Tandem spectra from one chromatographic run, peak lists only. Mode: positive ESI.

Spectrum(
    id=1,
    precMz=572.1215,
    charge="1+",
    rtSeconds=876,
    msms=[(198.9717, 30.6), (218.0708, 29.2), (243.0951, 27.1), (244.0096, 38.8), (275.1302, 32.1), (295.0100, 28.9), (296.1026, 19.4), (320.0251, 19.0), (328.2597, 28.1), (333.0606, 51.2), (334.0548, 52.9), (340.9775, 18.8), (342.0697, 40.6), (356.9098, 18.1), (358.9924, 65.7), (360.0356, 70.0), (377.2237, 38.7), (393.9712, 19.4), (418.1341, 34.2), (419.0779, 21.1), (436.0288, 31.8), (496.1454, 100.0)]
)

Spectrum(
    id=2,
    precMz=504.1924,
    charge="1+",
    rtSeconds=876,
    msms=[(68.9521, 4.5), (71.0251, 1.7), (80.9829, 4.6), (85.0553, 14.8), (87.0039, 2.3), (97.0324, 23.0), (99.0135, 9.2), (101.1237, 1.1), (108.9170, 100.0), (110.9777, 2.8), (113.0715, 3.3), (126.9593, 47.1), (138.9817, 6.3), (140.9862, 25.3), (144.9329, 9.4), (158.9865, 15.1), (168.8178, 9.3), (186.9790, 13.3), (200.9748, 11.1), (218.9902, 49.2)]
)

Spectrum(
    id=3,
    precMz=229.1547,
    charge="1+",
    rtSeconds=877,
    msms=[(69.0063, 10.0), (70.0558, 26.5), (86.0212, 85.3), (115.9853, 100.0)]
)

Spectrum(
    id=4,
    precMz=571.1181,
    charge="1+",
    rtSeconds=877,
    msms=[(224.9306, 14.4), (233.0157, 15.1), (242.9602, 65.8), (256.9542, 57.6), (274.8956, 92.5), (276.9466, 18.3), (291.0374, 20.8), (294.8252, 45.2), (297.0832, 15.8), (300.9604, 14.1), (316.9650, 33.5), (318.9614, 23.2), (333.0727, 58.7), (334.8836, 17.6), (341.0545, 36.3), (348.8749, 12.7), (358.9853, 97.7), (373.1107, 24.8), (376.9836, 40.6), (417.0857, 13.3), (434.9704, 28.4), (495.0785, 100.0)]
)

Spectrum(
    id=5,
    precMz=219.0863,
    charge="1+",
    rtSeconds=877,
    msms=[(68.8865, 31.2), (82.9420, 26.9), (84.9200, 50.9), (88.9857, 10.3), (93.0443, 12.4), (95.0223, 21.6), (96.9241, 24.7), (104.9212, 10.5), (109.0290, 24.7), (112.0271, 10.2), (123.1259, 26.4), (136.9418, 12.0), (140.9956, 43.9), (144.9451, 28.8), (146.9459, 54.3), (148.8666, 14.8), (158.9090, 41.9), (161.0522, 11.5), (173.0385, 100.0), (186.9871, 17.1), (191.1419, 27.1), (202.9324, 42.7)]
)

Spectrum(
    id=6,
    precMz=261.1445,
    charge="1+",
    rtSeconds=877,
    msms=[(69.0120, 1.4), (85.0611, 2.6), (85.9790, 100.0), (101.9972, 2.6), (113.9533, 2.6), (129.9772, 13.3), (132.0570, 21.8), (140.9592, 1.1), (141.9414, 11.1), (152.0103, 4.9), (168.9722, 8.4), (170.0529, 2.7), (172.9006, 1.2), (196.9988, 1.5), (198.0428, 19.6), (244.0061, 8.7)]
)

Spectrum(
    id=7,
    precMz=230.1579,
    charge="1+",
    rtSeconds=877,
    msms=[(68.9398, 11.0), (69.9313, 38.9), (70.9934, 18.2), (85.9484, 100.0), (86.9971, 64.0), (95.0612, 1.9), (97.9290, 2.0), (106.9655, 1.5), (110.0522, 1.4), (112.0670, 1.4), (116.0334, 81.9), (117.0364, 75.8), (128.1082, 2.7), (137.8795, 1.3), (142.0251, 1.4), (149.0943, 2.4), (153.1049, 1.5), (155.9820, 1.4), (170.1002, 1.3), (172.2039, 1.3), (176.1208, 1.8), (212.1727, 3.6)]
)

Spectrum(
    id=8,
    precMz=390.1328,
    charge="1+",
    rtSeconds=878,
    msms=[(59.9025, 1.6), (111.0104, 2.2), (124.9194, 1.6), (127.0312, 7.1), (129.8924, 1.1), (132.9990, 2.1), (146.9853, 1.1), (184.1012, 1.5), (220.9219, 1.3), (241.0275, 3.6), (250.9706, 2.8), (268.8830, 20.5), (284.8937, 1.3), (287.0536, 100.0), (296.0955, 1.1), (303.1062, 3.6), (328.0789, 16.3), (331.0649, 1.1), (346.0667, 77.8), (347.0623, 1.1), (355.0514, 1.8), (372.2594, 1.2)]
)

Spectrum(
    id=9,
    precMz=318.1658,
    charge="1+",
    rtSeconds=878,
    msms=[(69.9413, 2.0), (74.9274, 7.7), (83.9725, 14.1), (85.9713, 33.2), (102.0276, 6.9), (112.0183, 3.0), (116.0286, 10.7), (126.8579, 1.8), (127.9859, 2.7), (129.9535, 20.3), (143.0322, 100.0), (147.9469, 22.3), (156.9945, 2.6), (159.1554, 2.0), (169.8643, 3.8), (171.1425, 3.4), (182.9961, 4.4), (187.0126, 2.0), (201.0680, 2.6), (203.0437, 2.1), (300.0929, 2.7), (301.1420, 1.8)]
)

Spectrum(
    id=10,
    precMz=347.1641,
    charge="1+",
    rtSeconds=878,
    msms=[(59.9422, 5.3), (69.9286, 53.6), (70.9076, 21.3), (74.0023, 5.5), (120.0570, 6.2), (127.0063, 6.0), (129.1012, 6.8), (154.0079, 7.8), (171.0458, 6.4), (172.1104, 8.1), (173.1505, 5.1), (173.9184, 24.7), (182.0616, 13.6), (182.9743, 19.3), (200.0579, 9.4), (214.8852, 5.0), (227.9773, 5.5), (233.0786, 9.2), (244.9906, 31.5), (246.0201, 100.0), (256.8464, 7.7), (304.7760, 7.9)]
)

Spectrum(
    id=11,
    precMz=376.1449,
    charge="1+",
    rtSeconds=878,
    msms=[(72.8881, 11.8), (84.9230, 6.3), (86.9883, 3.5), (97.0863, 5.9), (115.0320, 35.6), (124.9540, 11.1), (133.0125, 100.0), (154.9653, 3.4), (161.0660, 4.8), (177.1316, 2.4), (178.9146, 27.8), (184.0161, 6.5), (186.0276, 2.5), (187.0866, 4.3), (212.2487, 4.4), (234.9287, 2.4), (254.1767, 4.3), (284.0359, 2.4), (285.9387, 3.9), (303.0390, 2.3), (312.1971, 2.8), (326.0802, 4.3)]
)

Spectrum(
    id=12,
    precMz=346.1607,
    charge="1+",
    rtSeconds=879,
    msms=[(69.9446, 55.3), (73.9656, 7.3), (83.9036, 1.9), (116.0330, 1.8), (127.0668, 3.4), (129.9373, 1.9), (148.0587, 5.1), (153.0789, 5.0), (155.0382, 2.4), (171.0158, 19.5), (181.1198, 2.5), (184.9836, 1.7), (198.9363, 7.7), (227.0352, 2.9), (231.1114, 3.3), (232.0424, 1.6), (242.0288, 1.8), (245.1079, 100.0), (269.9174, 1.9), (304.0964, 2.7), (311.0726, 1.9), (312.0941, 2.5)]
)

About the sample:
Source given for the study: grassland soil
Mass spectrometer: Orbitrap Fusion
Study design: Water extract of grassland soil from a prairie biological station was analysed by LC-MS as a tutorial dataset.
Preparation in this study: Soil extracted with water; analysed by LC-MS on an Orbitrap Fusion.
Run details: extract: water; setting: prairie grassland; method: Orbitrap Fusion; material: soil
Dataset: Konza Prairie soil LCMS analysis
